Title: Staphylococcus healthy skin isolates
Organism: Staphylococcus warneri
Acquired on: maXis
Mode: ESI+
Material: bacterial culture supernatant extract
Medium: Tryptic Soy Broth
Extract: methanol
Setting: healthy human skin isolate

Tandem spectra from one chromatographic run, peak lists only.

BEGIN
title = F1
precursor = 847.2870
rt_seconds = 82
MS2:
(244.127 : 472)
(259.108 : 137)
(276.127 : 147)
(328.112 : 160)
(474.180 : 222)
(582.322 : 183)
(583.323 : 184)
(749.304 : 281)
(807.994 : 497)
(847.289 : 1000)
END

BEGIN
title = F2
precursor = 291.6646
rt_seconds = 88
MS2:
(84.046 : 493)
(129.097 : 534)
(139.128 : 453)
(188.076 : 762)
(201.101 : 502)
(215.138 : 565)
(219.159 : 1000)
(221.172 : 807)
(247.160 : 668)
(253.121 : 480)
END

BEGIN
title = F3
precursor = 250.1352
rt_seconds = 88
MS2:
(102.053 : 224)
(110.069 : 222)
(120.081 : 1000)
(129.102 : 324)
(156.076 : 748)
(166.058 : 207)
(219.148 : 506)
(223.149 : 296)
(235.120 : 640)
(247.141 : 256)
END

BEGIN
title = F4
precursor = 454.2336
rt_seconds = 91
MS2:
(147.074 : 84)
(215.136 : 107)
(229.117 : 353)
(244.127 : 1000)
(266.126 : 86)
(323.146 : 108)
(340.177 : 117)
(408.229 : 94)
(436.225 : 325)
(437.228 : 138)
END

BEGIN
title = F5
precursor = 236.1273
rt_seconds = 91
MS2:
(120.080 : 264)
(126.057 : 53)
(129.100 : 82)
(156.080 : 80)
(183.937 : 73)
(187.086 : 128)
(190.120 : 591)
(207.109 : 181)
(214.189 : 63)
(236.124 : 1000)
END

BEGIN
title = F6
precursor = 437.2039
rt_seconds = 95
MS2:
(136.076 : 54)
(173.090 : 46)
(203.101 : 1000)
(204.102 : 89)
(213.122 : 69)
(230.114 : 44)
(244.129 : 771)
(245.128 : 86)
(428.252 : 145)
(437.205 : 186)
END

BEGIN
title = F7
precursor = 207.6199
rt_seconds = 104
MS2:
(84.043 : 157)
(86.099 : 167)
(98.100 : 132)
(115.083 : 451)
(118.064 : 105)
(120.063 : 121)
(130.049 : 1000)
(143.117 : 279)
(171.109 : 474)
(199.110 : 181)
END

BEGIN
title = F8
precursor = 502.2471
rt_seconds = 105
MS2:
(187.105 : 1000)
(188.106 : 133)
(199.105 : 167)
(227.101 : 215)
(244.130 : 195)
(316.150 : 110)
(344.178 : 616)
(345.181 : 105)
(500.268 : 164)
(502.249 : 476)
END

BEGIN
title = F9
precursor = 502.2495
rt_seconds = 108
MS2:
(133.059 : 191)
(187.106 : 212)
(227.106 : 244)
(244.089 : 214)
(244.131 : 354)
(288.120 : 205)
(331.160 : 241)
(344.181 : 1000)
(500.282 : 289)
(502.253 : 432)
END

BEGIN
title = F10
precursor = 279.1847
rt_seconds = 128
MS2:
(116.070 : 1000)
(117.073 : 38)
(129.102 : 120)
(212.138 : 51)
(230.148 : 154)
(256.162 : 66)
(279.186 : 61)
END

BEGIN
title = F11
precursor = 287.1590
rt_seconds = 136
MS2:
(112.088 : 45)
(116.070 : 1000)
(120.082 : 73)
(169.106 : 76)
(175.106 : 45)
(186.134 : 117)
(197.101 : 87)
(214.127 : 402)
(215.127 : 45)
(217.130 : 42)
END

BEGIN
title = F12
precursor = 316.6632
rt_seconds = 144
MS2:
(86.097 : 899)
(127.088 : 375)
(132.103 : 1000)
(175.088 : 719)
(186.122 : 582)
(256.128 : 342)
(272.131 : 368)
(284.125 : 980)
(301.157 : 389)
(302.148 : 642)
END

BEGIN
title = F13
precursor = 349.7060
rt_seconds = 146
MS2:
(143.117 : 1000)
(171.112 : 763)
(183.147 : 483)
(199.105 : 140)
(211.143 : 292)
(217.117 : 561)
(268.159 : 95)
(312.188 : 475)
(313.195 : 91)
(318.164 : 189)
END

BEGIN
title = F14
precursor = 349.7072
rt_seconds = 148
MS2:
(86.098 : 377)
(143.116 : 523)
(171.108 : 1000)
(183.148 : 637)
(211.147 : 619)
(217.117 : 793)
(284.131 : 363)
(290.150 : 402)
(312.194 : 603)
(318.161 : 360)
END

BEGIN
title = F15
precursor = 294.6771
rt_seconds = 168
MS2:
(86.098 : 37)
(95.063 : 99)
(116.070 : 1000)
(122.068 : 162)
(183.149 : 99)
(195.122 : 38)
(235.154 : 460)
(236.157 : 71)
(263.149 : 967)
(264.150 : 204)
END

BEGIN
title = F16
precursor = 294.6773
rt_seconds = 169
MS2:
(116.070 : 526)
(167.089 : 88)
(186.123 : 88)
(197.095 : 96)
(218.126 : 96)
(235.153 : 449)
(236.149 : 96)
(263.147 : 1000)
(264.151 : 211)
(277.094 : 91)
END

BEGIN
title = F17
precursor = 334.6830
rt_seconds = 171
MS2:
(86.096 : 119)
(167.080 : 126)
(184.106 : 81)
(195.073 : 56)
(201.122 : 1000)
(202.126 : 127)
(212.103 : 413)
(229.118 : 216)
(229.153 : 544)
(309.148 : 75)
END

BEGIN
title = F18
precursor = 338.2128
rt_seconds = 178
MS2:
(110.068 : 55)
(116.070 : 1000)
(166.059 : 90)
(209.136 : 61)
(215.138 : 103)
(220.105 : 46)
(223.154 : 62)
(237.132 : 369)
(251.153 : 52)
(261.135 : 91)
END

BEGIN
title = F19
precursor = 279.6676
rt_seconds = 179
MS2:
(120.081 : 1000)
(121.084 : 186)
(166.086 : 565)
(167.118 : 71)
(169.137 : 69)
(171.147 : 469)
(182.116 : 82)
(183.129 : 75)
(199.141 : 417)
(263.139 : 140)
END

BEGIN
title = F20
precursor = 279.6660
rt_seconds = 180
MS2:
(120.081 : 1000)
(121.085 : 156)
(166.085 : 598)
(167.120 : 108)
(169.134 : 168)
(171.147 : 620)
(182.117 : 133)
(197.125 : 147)
(199.143 : 383)
(263.128 : 132)
END

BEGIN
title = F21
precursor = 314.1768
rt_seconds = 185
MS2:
(86.096 : 297)
(116.073 : 100)
(120.076 : 111)
(165.072 : 97)
(217.132 : 827)
(218.134 : 195)
(229.154 : 231)
(245.126 : 1000)
(246.128 : 410)
(302.127 : 89)
END

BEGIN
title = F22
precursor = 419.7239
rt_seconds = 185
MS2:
(183.146 : 231)
(213.076 : 107)
(217.128 : 198)
(230.110 : 1000)
(231.117 : 157)
(240.166 : 182)
(245.125 : 187)
(252.134 : 204)
(284.123 : 121)
(337.222 : 212)
END

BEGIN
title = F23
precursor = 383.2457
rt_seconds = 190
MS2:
(147.075 : 85)
(169.134 : 103)
(185.162 : 325)
(211.143 : 71)
(213.158 : 365)
(227.099 : 99)
(244.128 : 1000)
(245.129 : 131)
(310.209 : 80)
(326.242 : 115)
END

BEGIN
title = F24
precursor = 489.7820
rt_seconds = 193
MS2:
(116.070 : 139)
(173.128 : 151)
(201.121 : 100)
(226.116 : 226)
(229.154 : 413)
(230.154 : 82)
(326.204 : 1000)
(327.209 : 164)
(340.160 : 243)
(453.243 : 220)
END

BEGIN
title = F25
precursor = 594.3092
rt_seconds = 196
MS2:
(215.138 : 85)
(229.153 : 121)
(245.112 : 1000)
(246.117 : 146)
(263.135 : 105)
(317.146 : 215)
(326.202 : 170)
(342.184 : 103)
(455.266 : 94)
(583.321 : 96)
END

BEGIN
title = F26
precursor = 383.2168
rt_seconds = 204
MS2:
(86.101 : 81)
(116.070 : 1000)
(117.074 : 86)
(213.158 : 70)
(215.134 : 140)
(229.154 : 164)
(247.148 : 77)
(255.158 : 331)
(282.123 : 83)
(299.148 : 442)
END

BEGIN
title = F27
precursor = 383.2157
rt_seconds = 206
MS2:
(116.070 : 767)
(117.074 : 292)
(185.166 : 266)
(213.140 : 272)
(222.125 : 344)
(229.156 : 1000)
(230.155 : 357)
(255.156 : 479)
(275.150 : 374)
(299.153 : 790)
END

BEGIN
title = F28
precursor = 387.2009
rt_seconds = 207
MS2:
(116.072 : 168)
(168.067 : 168)
(184.073 : 379)
(196.067 : 176)
(215.134 : 388)
(229.097 : 1000)
(230.101 : 362)
(244.129 : 278)
(245.131 : 161)
(387.203 : 488)
END

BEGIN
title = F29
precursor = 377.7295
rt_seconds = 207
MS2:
(102.048 : 233)
(118.090 : 217)
(169.134 : 384)
(183.149 : 320)
(197.125 : 479)
(198.135 : 310)
(229.154 : 1000)
(230.160 : 315)
(265.164 : 307)
(282.193 : 452)
END

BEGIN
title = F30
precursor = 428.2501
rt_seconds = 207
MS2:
(116.068 : 556)
(188.068 : 607)
(197.129 : 365)
(199.108 : 308)
(205.095 : 1000)
(226.114 : 218)
(229.156 : 650)
(230.155 : 264)
(267.142 : 193)
(360.194 : 221)
END

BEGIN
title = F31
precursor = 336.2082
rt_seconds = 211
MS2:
(86.098 : 316)
(98.060 : 216)
(120.080 : 861)
(132.102 : 1000)
(171.146 : 581)
(195.110 : 249)
(199.141 : 517)
(217.135 : 273)
(245.122 : 228)
(296.195 : 212)
END

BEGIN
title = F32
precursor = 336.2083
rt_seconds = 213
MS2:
(86.097 : 201)
(120.082 : 1000)
(130.066 : 186)
(131.068 : 211)
(132.098 : 684)
(169.130 : 186)
(171.146 : 460)
(199.146 : 392)
(217.129 : 302)
(263.139 : 206)
END

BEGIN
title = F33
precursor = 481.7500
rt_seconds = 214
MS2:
(120.082 : 1000)
(171.110 : 346)
(217.126 : 203)
(223.104 : 875)
(227.102 : 368)
(229.152 : 346)
(244.125 : 281)
(245.128 : 399)
(326.169 : 326)
(479.265 : 318)
END

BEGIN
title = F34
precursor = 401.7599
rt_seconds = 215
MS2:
(116.070 : 89)
(166.061 : 82)
(178.126 : 63)
(223.150 : 91)
(229.154 : 1000)
(230.153 : 68)
(233.140 : 64)
(251.147 : 298)
(364.233 : 185)
(376.192 : 111)
END

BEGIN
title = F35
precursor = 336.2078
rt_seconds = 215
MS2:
(120.080 : 332)
(132.102 : 1000)
(167.116 : 304)
(171.150 : 395)
(195.111 : 304)
(199.142 : 797)
(217.139 : 210)
(233.126 : 220)
(274.122 : 206)
(296.195 : 343)
END

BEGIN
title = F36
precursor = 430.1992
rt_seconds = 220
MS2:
(116.060 : 274)
(120.079 : 220)
(148.058 : 211)
(209.093 : 549)
(228.113 : 206)
(229.155 : 1000)
(286.181 : 286)
(299.176 : 615)
(327.168 : 479)
(430.195 : 538)
END

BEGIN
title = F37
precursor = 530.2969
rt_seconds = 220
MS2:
(120.083 : 230)
(155.079 : 199)
(215.142 : 222)
(227.107 : 177)
(229.153 : 1000)
(245.117 : 197)
(283.105 : 172)
(285.146 : 192)
(302.146 : 170)
(530.296 : 706)
END

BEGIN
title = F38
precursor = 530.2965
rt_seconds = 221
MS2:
(183.147 : 105)
(213.152 : 126)
(215.136 : 347)
(223.105 : 133)
(226.119 : 115)
(229.152 : 1000)
(230.155 : 193)
(244.125 : 247)
(325.186 : 102)
(530.296 : 637)
END

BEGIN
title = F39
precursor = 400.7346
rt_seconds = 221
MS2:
(94.068 : 330)
(116.068 : 1000)
(182.073 : 339)
(229.154 : 472)
(230.156 : 459)
(244.130 : 316)
(245.127 : 468)
(300.130 : 316)
(334.175 : 468)
(362.189 : 592)
END

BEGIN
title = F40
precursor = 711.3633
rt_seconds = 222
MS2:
(213.124 : 277)
(226.115 : 258)
(229.157 : 391)
(230.114 : 602)
(244.125 : 329)
(326.209 : 411)
(344.178 : 334)
(367.234 : 254)
(428.211 : 1000)
(429.216 : 312)
END

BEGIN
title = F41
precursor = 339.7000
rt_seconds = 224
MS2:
(116.069 : 875)
(185.107 : 296)
(195.093 : 92)
(197.106 : 60)
(212.117 : 1000)
(213.121 : 56)
(280.175 : 81)
(325.199 : 425)
(326.150 : 60)
(326.201 : 55)
END

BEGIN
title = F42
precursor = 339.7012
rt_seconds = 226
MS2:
(116.071 : 1000)
(118.079 : 136)
(156.074 : 132)
(185.098 : 147)
(195.089 : 161)
(212.117 : 664)
(223.085 : 180)
(322.159 : 140)
(326.214 : 136)
(335.191 : 136)
END

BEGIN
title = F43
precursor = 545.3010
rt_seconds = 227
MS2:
(116.070 : 293)
(173.128 : 573)
(201.120 : 409)
(229.153 : 1000)
(230.159 : 163)
(261.121 : 136)
(286.174 : 310)
(300.189 : 529)
(383.227 : 711)
(463.262 : 296)
END

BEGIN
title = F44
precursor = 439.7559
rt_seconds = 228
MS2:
(116.072 : 889)
(118.082 : 406)
(229.144 : 1000)
(229.157 : 976)
(230.149 : 512)
(255.159 : 903)
(275.163 : 652)
(299.155 : 502)
(324.221 : 425)
(412.230 : 464)
END

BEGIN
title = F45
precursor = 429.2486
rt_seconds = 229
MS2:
(158.084 : 150)
(171.088 : 291)
(215.136 : 122)
(227.154 : 746)
(284.171 : 169)
(298.149 : 177)
(298.174 : 652)
(299.182 : 121)
(316.164 : 225)
(429.246 : 1000)
END

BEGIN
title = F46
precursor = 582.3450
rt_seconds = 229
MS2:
(211.146 : 178)
(217.133 : 96)
(227.097 : 120)
(229.155 : 268)
(230.115 : 188)
(244.128 : 1000)
(245.114 : 130)
(470.250 : 93)
(512.286 : 117)
(553.338 : 105)
END

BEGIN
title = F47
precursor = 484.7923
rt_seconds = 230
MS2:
(132.100 : 1000)
(169.132 : 239)
(199.105 : 228)
(215.140 : 753)
(217.136 : 294)
(229.153 : 986)
(244.123 : 232)
(298.174 : 512)
(361.196 : 249)
(483.286 : 254)
END

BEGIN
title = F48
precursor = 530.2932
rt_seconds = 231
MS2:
(116.070 : 588)
(118.084 : 216)
(213.120 : 172)
(217.139 : 152)
(229.153 : 824)
(230.158 : 436)
(244.123 : 190)
(284.140 : 239)
(399.133 : 142)
(530.300 : 1000)
END

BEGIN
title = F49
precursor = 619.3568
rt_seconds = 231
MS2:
(199.144 : 379)
(211.147 : 330)
(217.131 : 438)
(229.146 : 825)
(230.104 : 398)
(244.127 : 859)
(245.120 : 689)
(312.228 : 913)
(341.177 : 372)
(344.178 : 1000)
END

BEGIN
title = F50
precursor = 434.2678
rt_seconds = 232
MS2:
(132.101 : 759)
(169.133 : 281)
(197.125 : 1000)
(217.131 : 220)
(229.154 : 266)
(294.182 : 339)
(296.192 : 824)
(395.203 : 303)
(395.261 : 626)
(434.265 : 255)
END

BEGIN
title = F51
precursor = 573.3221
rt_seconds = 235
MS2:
(116.070 : 178)
(183.144 : 155)
(227.104 : 160)
(229.153 : 1000)
(230.112 : 196)
(230.156 : 199)
(245.124 : 170)
(247.070 : 243)
(344.171 : 293)
(392.236 : 149)
END

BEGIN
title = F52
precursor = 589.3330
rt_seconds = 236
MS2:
(184.072 : 655)
(229.152 : 527)
(236.136 : 228)
(244.124 : 157)
(245.110 : 263)
(264.133 : 274)
(319.140 : 478)
(326.205 : 1000)
(327.207 : 351)
(347.133 : 415)
END

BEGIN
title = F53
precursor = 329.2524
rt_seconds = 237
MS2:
(98.092 : 279)
(98.985 : 253)
(116.065 : 344)
(175.082 : 185)
(192.062 : 223)
(207.071 : 170)
(244.129 : 238)
(270.204 : 279)
(300.129 : 174)
(329.249 : 1000)
END

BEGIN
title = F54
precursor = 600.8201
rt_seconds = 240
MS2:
(217.135 : 187)
(229.153 : 1000)
(244.104 : 144)
(245.109 : 174)
(245.134 : 162)
(286.174 : 199)
(337.218 : 169)
(383.227 : 467)
(411.226 : 440)
(512.284 : 131)
END

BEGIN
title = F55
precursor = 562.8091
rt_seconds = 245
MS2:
(118.086 : 242)
(133.088 : 198)
(199.109 : 200)
(199.144 : 364)
(217.126 : 390)
(229.152 : 1000)
(307.141 : 242)
(344.180 : 741)
(355.159 : 250)
(455.266 : 323)
END

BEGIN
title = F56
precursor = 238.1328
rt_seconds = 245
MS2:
(105.015 : 46)
(121.057 : 59)
(123.087 : 43)
(138.058 : 71)
(155.106 : 44)
(163.076 : 272)
(194.117 : 46)
(197.114 : 53)
(222.101 : 72)
(238.132 : 1000)
END

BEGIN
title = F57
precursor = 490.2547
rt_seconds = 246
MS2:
(229.152 : 1000)
(230.155 : 135)
(234.099 : 47)
(286.155 : 31)
(359.156 : 216)
(490.250 : 168)
END

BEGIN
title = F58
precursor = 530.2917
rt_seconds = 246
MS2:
(84.044 : 177)
(116.076 : 214)
(211.145 : 239)
(229.151 : 1000)
(273.126 : 520)
(285.138 : 278)
(337.219 : 163)
(400.224 : 160)
(482.223 : 158)
(530.293 : 741)
END

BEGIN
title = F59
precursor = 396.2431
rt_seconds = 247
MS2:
(183.147 : 283)
(195.092 : 210)
(197.094 : 180)
(212.114 : 687)
(223.081 : 204)
(229.152 : 1000)
(234.070 : 202)
(240.110 : 243)
(273.136 : 185)
(353.195 : 619)
END

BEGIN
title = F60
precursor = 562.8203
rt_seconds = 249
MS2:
(118.084 : 343)
(171.146 : 247)
(195.107 : 235)
(199.145 : 356)
(229.119 : 197)
(229.155 : 260)
(261.152 : 210)
(263.132 : 208)
(344.176 : 1000)
(455.265 : 339)
END

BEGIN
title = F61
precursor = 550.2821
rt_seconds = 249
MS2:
(116.068 : 671)
(183.146 : 342)
(215.137 : 395)
(229.147 : 1000)
(230.111 : 491)
(263.144 : 355)
(277.171 : 395)
(326.202 : 421)
(342.180 : 575)
(455.247 : 373)
END

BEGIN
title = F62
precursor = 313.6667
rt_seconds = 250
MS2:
(116.070 : 710)
(160.047 : 141)
(173.118 : 84)
(178.060 : 96)
(206.052 : 194)
(217.065 : 88)
(273.134 : 1000)
(274.134 : 182)
(301.124 : 413)
(302.132 : 84)
END

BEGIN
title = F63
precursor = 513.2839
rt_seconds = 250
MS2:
(132.069 : 144)
(199.143 : 176)
(215.144 : 242)
(229.151 : 477)
(243.103 : 142)
(245.118 : 1000)
(273.141 : 206)
(275.104 : 136)
(396.243 : 216)
(511.223 : 227)
END

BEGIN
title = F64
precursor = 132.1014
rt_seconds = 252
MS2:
(86.092 : 240)
(132.101 : 1000)
END

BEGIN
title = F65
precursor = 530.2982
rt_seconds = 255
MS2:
(229.114 : 290)
(229.154 : 1000)
(230.156 : 276)
(244.126 : 312)
(302.153 : 284)
(303.167 : 230)
(314.196 : 222)
(418.207 : 247)
(433.690 : 224)
(530.297 : 511)
END

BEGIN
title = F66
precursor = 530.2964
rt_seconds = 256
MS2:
(152.075 : 184)
(155.083 : 186)
(215.135 : 269)
(229.157 : 1000)
(244.124 : 253)
(271.149 : 181)
(376.223 : 203)
(527.299 : 308)
(528.299 : 170)
(530.296 : 586)
END

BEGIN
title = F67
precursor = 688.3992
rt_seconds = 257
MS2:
(171.080 : 263)
(229.154 : 577)
(244.126 : 1000)
(245.115 : 481)
(249.158 : 420)
(326.203 : 335)
(361.158 : 356)
(440.253 : 729)
(498.270 : 330)
(686.343 : 324)
END

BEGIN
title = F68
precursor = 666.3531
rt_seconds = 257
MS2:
(180.104 : 437)
(182.114 : 377)
(245.114 : 440)
(251.177 : 841)
(279.165 : 960)
(307.148 : 325)
(360.194 : 580)
(404.216 : 536)
(472.291 : 357)
(666.359 : 1000)
END

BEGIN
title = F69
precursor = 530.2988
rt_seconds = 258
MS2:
(120.075 : 181)
(155.080 : 183)
(229.152 : 1000)
(230.146 : 246)
(252.109 : 155)
(264.167 : 167)
(302.154 : 246)
(380.169 : 175)
(398.143 : 171)
(530.292 : 648)
END

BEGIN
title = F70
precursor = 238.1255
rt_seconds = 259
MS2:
(163.059 : 156)
(163.082 : 110)
(178.094 : 110)
(223.072 : 58)
(238.127 : 1000)
END

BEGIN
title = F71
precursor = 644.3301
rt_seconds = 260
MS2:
(213.122 : 123)
(229.154 : 1000)
(230.155 : 133)
(255.112 : 203)
(283.106 : 141)
(340.197 : 107)
(380.156 : 134)
(416.190 : 201)
(493.250 : 112)
(644.340 : 298)
END

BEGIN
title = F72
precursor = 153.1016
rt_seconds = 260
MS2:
(152.071 : 323)
(153.101 : 1000)
(153.324 : 55)
END

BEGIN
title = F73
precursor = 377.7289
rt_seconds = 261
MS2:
(174.126 : 353)
(188.145 : 420)
(244.127 : 1000)
(245.133 : 513)
(264.135 : 215)
(287.214 : 369)
(288.206 : 260)
(315.207 : 657)
(344.285 : 205)
(376.221 : 272)
END

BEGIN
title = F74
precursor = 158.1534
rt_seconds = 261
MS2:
(102.094 : 99)
(110.111 : 39)
(158.150 : 1000)
END

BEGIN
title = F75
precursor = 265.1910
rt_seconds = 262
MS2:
(80.054 : 89)
(114.049 : 122)
(159.105 : 75)
(163.051 : 80)
(168.137 : 96)
(225.068 : 155)
(231.105 : 131)
(247.172 : 166)
(250.055 : 89)
(265.187 : 1000)
END

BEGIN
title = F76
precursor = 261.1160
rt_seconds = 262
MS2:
(107.051 : 201)
(136.073 : 282)
(153.069 : 257)
(169.085 : 69)
(185.129 : 135)
(219.116 : 125)
(261.114 : 1000)
END

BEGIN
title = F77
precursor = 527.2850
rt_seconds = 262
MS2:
(101.049 : 285)
(154.077 : 285)
(155.082 : 297)
(180.020 : 385)
(200.064 : 1000)
(229.138 : 719)
(237.124 : 277)
(299.130 : 643)
(300.140 : 438)
(327.152 : 309)
END

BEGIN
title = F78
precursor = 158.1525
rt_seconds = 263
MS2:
(102.092 : 87)
(158.153 : 1000)
END

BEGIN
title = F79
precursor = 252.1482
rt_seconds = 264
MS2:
(120.082 : 93)
(123.089 : 162)
(134.944 : 78)
(165.122 : 68)
(175.125 : 49)
(218.011 : 82)
(252.146 : 1000)
END

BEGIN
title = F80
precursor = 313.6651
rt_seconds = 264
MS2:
(110.072 : 233)
(116.070 : 1000)
(117.070 : 302)
(118.077 : 225)
(130.108 : 240)
(186.926 : 244)
(198.088 : 275)
(271.223 : 221)
(273.129 : 604)
(301.134 : 457)
END

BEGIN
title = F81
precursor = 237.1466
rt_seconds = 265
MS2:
(163.072 : 1000)
(179.180 : 755)
(220.046 : 983)
END

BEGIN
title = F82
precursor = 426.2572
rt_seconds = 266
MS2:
(160.040 : 171)
(181.133 : 160)
(197.126 : 157)
(215.141 : 1000)
(216.130 : 148)
(216.153 : 171)
(237.165 : 160)
(269.129 : 152)
(309.176 : 224)
(340.166 : 181)
END

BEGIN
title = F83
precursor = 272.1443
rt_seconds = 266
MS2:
(98.982 : 189)
(120.063 : 316)
(157.117 : 197)
(211.075 : 145)
(211.144 : 1000)
(215.077 : 197)
(254.080 : 171)
(254.131 : 193)
(267.004 : 171)
(270.178 : 233)
END

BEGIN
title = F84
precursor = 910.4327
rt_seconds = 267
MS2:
(245.113 : 148)
(292.126 : 132)
(344.176 : 202)
(383.220 : 130)
(409.218 : 163)
(536.260 : 130)
(537.240 : 125)
(797.341 : 248)
(798.364 : 169)
(910.438 : 1000)
END

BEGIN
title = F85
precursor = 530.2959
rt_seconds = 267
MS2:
(103.080 : 178)
(118.084 : 150)
(127.087 : 276)
(155.061 : 169)
(229.158 : 1000)
(272.084 : 157)
(274.140 : 143)
(283.108 : 209)
(302.115 : 181)
(530.303 : 580)
END

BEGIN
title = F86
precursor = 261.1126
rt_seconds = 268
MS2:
(138.023 : 772)
(167.112 : 848)
(169.040 : 651)
(172.115 : 697)
(183.166 : 909)
(198.142 : 742)
(204.134 : 1000)
(211.022 : 682)
(245.083 : 757)
(257.143 : 833)
END

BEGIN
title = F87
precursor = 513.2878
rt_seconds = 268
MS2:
(101.070 : 254)
(195.111 : 244)
(199.140 : 380)
(229.157 : 276)
(244.132 : 240)
(245.111 : 1000)
(246.127 : 348)
(295.144 : 244)
(323.147 : 262)
(350.191 : 258)
END

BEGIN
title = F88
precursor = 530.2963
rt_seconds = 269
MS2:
(86.100 : 156)
(101.062 : 181)
(169.143 : 134)
(205.130 : 139)
(211.147 : 141)
(229.154 : 1000)
(356.321 : 177)
(376.226 : 149)
(430.264 : 160)
(530.295 : 492)
END

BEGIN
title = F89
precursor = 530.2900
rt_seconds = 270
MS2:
(120.079 : 214)
(133.085 : 164)
(186.064 : 148)
(226.122 : 162)
(229.152 : 1000)
(230.160 : 164)
(251.153 : 157)
(266.143 : 169)
(277.033 : 160)
(292.133 : 155)
END

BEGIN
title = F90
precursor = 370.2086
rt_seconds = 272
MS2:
(183.148 : 121)
(188.045 : 94)
(206.052 : 230)
(229.153 : 721)
(230.157 : 148)
(273.131 : 1000)
(274.116 : 127)
(274.138 : 215)
(301.126 : 699)
(302.127 : 105)
END

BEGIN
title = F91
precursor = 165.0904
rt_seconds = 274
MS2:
(120.082 : 69)
(121.107 : 79)
(143.976 : 122)
(147.079 : 120)
(165.089 : 1000)
END

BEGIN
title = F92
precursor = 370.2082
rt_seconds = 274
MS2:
(110.071 : 157)
(178.066 : 147)
(188.042 : 173)
(229.153 : 772)
(245.137 : 173)
(273.130 : 1000)
(301.133 : 678)
(302.132 : 152)
(317.161 : 173)
(368.328 : 188)
END

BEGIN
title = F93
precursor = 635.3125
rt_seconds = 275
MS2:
(117.077 : 180)
(147.062 : 144)
(233.125 : 234)
(245.109 : 147)
(357.179 : 920)
(358.171 : 152)
(376.184 : 215)
(520.243 : 1000)
(521.245 : 229)
(635.309 : 794)
END

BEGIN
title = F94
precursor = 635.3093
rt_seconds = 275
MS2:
(229.152 : 131)
(261.110 : 212)
(278.121 : 132)
(314.175 : 120)
(338.030 : 118)
(357.179 : 1000)
(358.184 : 207)
(376.186 : 263)
(520.244 : 983)
(521.241 : 360)
END

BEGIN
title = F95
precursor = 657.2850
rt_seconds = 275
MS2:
(229.147 : 98)
(245.115 : 77)
(464.205 : 124)
(492.254 : 81)
(514.237 : 99)
(523.241 : 83)
(537.256 : 82)
(538.238 : 114)
(596.260 : 119)
(655.271 : 1000)
END

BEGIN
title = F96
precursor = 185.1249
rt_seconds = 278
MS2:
(87.100 : 194)
(112.110 : 277)
(125.971 : 315)
(140.064 : 170)
(143.997 : 248)
(185.129 : 1000)
END

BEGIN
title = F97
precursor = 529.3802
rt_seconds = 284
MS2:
(101.056 : 271)
(211.132 : 227)
(229.156 : 1000)
(236.089 : 206)
(288.127 : 278)
(302.149 : 209)
(320.055 : 195)
(342.255 : 628)
(350.154 : 177)
(482.364 : 195)
END

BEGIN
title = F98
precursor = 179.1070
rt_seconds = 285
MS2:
(120.079 : 695)
(123.097 : 916)
(124.089 : 322)
(125.102 : 1000)
(168.079 : 610)
END

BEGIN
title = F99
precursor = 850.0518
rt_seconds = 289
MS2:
(230.118 : 158)
(359.945 : 167)
(431.911 : 98)
(563.961 : 118)
(675.972 : 164)
(724.828 : 90)
(764.429 : 102)
(807.998 : 1000)
(808.993 : 198)
(850.045 : 321)
END

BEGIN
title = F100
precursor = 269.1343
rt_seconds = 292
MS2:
(83.083 : 110)
(139.071 : 76)
(182.157 : 112)
(191.176 : 136)
(211.121 : 87)
(216.914 : 112)
(241.133 : 116)
(269.134 : 1000)
END

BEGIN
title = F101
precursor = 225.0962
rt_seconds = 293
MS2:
(133.102 : 110)
(136.917 : 33)
(152.087 : 143)
(165.049 : 130)
(172.947 : 110)
(206.081 : 141)
(207.063 : 101)
(207.092 : 216)
(225.100 : 1000)
END

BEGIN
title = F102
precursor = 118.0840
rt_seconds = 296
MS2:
(90.056 : 68)
(118.086 : 1000)
END

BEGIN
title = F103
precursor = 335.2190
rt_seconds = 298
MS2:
(120.050 : 155)
(136.072 : 421)
(138.910 : 133)
(165.049 : 363)
(166.082 : 149)
(182.082 : 1000)
(183.088 : 139)
(188.067 : 160)
(290.155 : 213)
(291.161 : 171)
END

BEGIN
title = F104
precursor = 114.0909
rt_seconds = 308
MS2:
(113.074 : 270)
(113.962 : 241)
(114.092 : 1000)
(114.554 : 49)
END

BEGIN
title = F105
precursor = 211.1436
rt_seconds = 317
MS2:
(86.099 : 44)
(109.108 : 34)
(167.153 : 118)
(169.017 : 41)
(175.142 : 65)
(183.142 : 116)
(184.145 : 37)
(193.078 : 36)
(207.057 : 44)
(211.140 : 1000)
END

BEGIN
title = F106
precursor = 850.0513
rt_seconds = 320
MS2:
(249.893 : 96)
(339.944 : 128)
(362.953 : 106)
(431.944 : 143)
(501.007 : 109)
(635.962 : 111)
(675.984 : 268)
(808.006 : 1000)
(808.996 : 248)
(850.050 : 562)
END

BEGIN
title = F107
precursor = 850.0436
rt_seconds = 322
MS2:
(227.924 : 111)
(245.938 : 136)
(319.935 : 151)
(358.944 : 90)
(437.221 : 91)
(543.974 : 90)
(655.982 : 141)
(675.971 : 233)
(807.998 : 1000)
(808.987 : 244)
END

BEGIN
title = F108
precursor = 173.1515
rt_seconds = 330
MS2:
(89.058 : 110)
(97.057 : 120)
(103.069 : 86)
(111.075 : 82)
(115.018 : 77)
(173.151 : 1000)
END

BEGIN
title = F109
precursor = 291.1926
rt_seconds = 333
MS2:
(80.940 : 88)
(82.026 : 93)
(102.065 : 84)
(117.066 : 95)
(125.131 : 67)
(193.131 : 110)
(266.951 : 90)
(287.150 : 84)
(291.189 : 1000)
END

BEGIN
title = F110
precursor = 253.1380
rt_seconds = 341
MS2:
(85.103 : 148)
(135.124 : 145)
(165.049 : 176)
(211.138 : 130)
(213.973 : 125)
(219.201 : 153)
(221.118 : 311)
(227.081 : 125)
(251.126 : 130)
(253.138 : 1000)
END

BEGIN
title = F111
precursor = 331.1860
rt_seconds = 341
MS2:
(143.114 : 86)
(161.097 : 130)
(202.115 : 116)
(206.079 : 81)
(225.033 : 90)
(245.112 : 97)
(252.978 : 127)
(255.227 : 101)
(306.037 : 185)
(331.184 : 1000)
END

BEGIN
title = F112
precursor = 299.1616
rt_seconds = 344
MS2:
(95.083 : 549)
(117.056 : 916)
(249.036 : 760)
(258.253 : 733)
(272.137 : 451)
(282.282 : 1000)
(297.228 : 704)
END

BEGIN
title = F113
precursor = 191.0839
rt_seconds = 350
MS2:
(144.018 : 155)
(165.069 : 122)
(189.075 : 125)
(191.082 : 1000)
END

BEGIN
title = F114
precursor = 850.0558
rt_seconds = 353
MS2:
(248.919 : 99)
(299.932 : 212)
(319.935 : 236)
(543.945 : 125)
(675.992 : 185)
(695.996 : 94)
(807.886 : 115)
(807.999 : 1000)
(808.976 : 165)
(809.014 : 160)
END

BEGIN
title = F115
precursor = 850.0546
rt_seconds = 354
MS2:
(246.916 : 125)
(248.910 : 168)
(431.954 : 162)
(443.044 : 143)
(543.987 : 157)
(676.002 : 245)
(807.975 : 1000)
(807.999 : 909)
(808.992 : 213)
(850.063 : 508)
END

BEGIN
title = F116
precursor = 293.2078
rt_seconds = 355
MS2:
(277.201 : 553)
(291.175 : 1000)
END

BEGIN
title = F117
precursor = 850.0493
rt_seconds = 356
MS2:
(164.923 : 123)
(230.924 : 157)
(359.943 : 155)
(414.773 : 115)
(451.960 : 155)
(543.948 : 139)
(675.984 : 346)
(790.965 : 143)
(808.004 : 1000)
(808.997 : 231)
END

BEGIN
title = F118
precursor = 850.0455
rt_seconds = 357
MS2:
(236.953 : 113)
(245.945 : 106)
(337.947 : 104)
(508.888 : 123)
(523.945 : 137)
(543.963 : 108)
(808.003 : 1000)
(809.003 : 275)
(810.038 : 167)
(850.056 : 283)
END
